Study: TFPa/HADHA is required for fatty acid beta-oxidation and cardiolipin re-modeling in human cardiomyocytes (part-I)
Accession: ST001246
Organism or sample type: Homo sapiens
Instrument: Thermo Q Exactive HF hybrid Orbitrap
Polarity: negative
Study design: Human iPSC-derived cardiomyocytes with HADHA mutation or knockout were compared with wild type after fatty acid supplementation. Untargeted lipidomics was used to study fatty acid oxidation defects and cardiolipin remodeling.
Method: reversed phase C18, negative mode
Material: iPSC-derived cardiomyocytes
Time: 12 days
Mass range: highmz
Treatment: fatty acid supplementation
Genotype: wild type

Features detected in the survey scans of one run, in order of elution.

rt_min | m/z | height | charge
6.18 | 1502.193 | 4.1e4 | 1
6.18 | 1392.096 | 3.7e4 | -
6.18 | 1527.198 | 2.8e4 | -
6.18 | 1543.132 | 1.5e4 | -
6.19 | 1585.207 | 2.4e4 | -
6.19 | 1536.110 | 1.8e4 | -
6.20 | 1566.175 | 8.5e4 | -
6.20 | 1433.822 | 2.9e4 | -
6.20 | 1545.866 | 1.5e4 | 1
6.20 | 1663.054 | 1.4e4 | -
6.20 | 1423.828 | 6.9e4 | 1
6.20 | 1495.833 | 6.1e4 | 1
6.20 | 1588.129 | 4.5e4 | -
6.20 | 1391.093 | 4.5e4 | -
6.20 | 1469.820 | 4.3e4 | 1
6.20 | 1485.846 | 3.9e4 | 1
6.20 | 1562.112 | 3.8e4 | 1
6.20 | 1574.154 | 3.1e4 | 1
6.20 | 1590.145 | 2.9e4 | -
6.20 | 1628.110 | 2.4e4 | 1
6.20 | 1634.102 | 2.4e4 | -
6.20 | 1344.117 | 2.1e4 | -
6.20 | 1592.192 | 2.1e4 | 1
6.20 | 1535.209 | 2.0e4 | -
6.20 | 1616.168 | 1.8e4 | -
6.20 | 1493.845 | 1.7e4 | -
6.20 | 1415.806 | 1.6e4 | -
6.20 | 1676.098 | 1.5e4 | 1
6.20 | 1704.106 | 1.4e4 | -
6.20 | 1472.823 | 1.4e4 | -
6.20 | 1463.129 | 1.4e4 | -
6.20 | 1243.870 | 1.4e4 | -
6.20 | 1640.087 | 1.3e4 | -
6.20 | 1410.852 | 1.3e4 | 1
6.20 | 1686.090 | 1.3e4 | -
6.21 | 1480.857 | 3.9e4 | 1
6.21 | 1554.121 | 3.3e4 | 1
6.21 | 1421.838 | 2.4e4 | -
6.21 | 1209.790 | 1.3e4 | 1
6.21 | 1394.811 | 7.9e4 | -
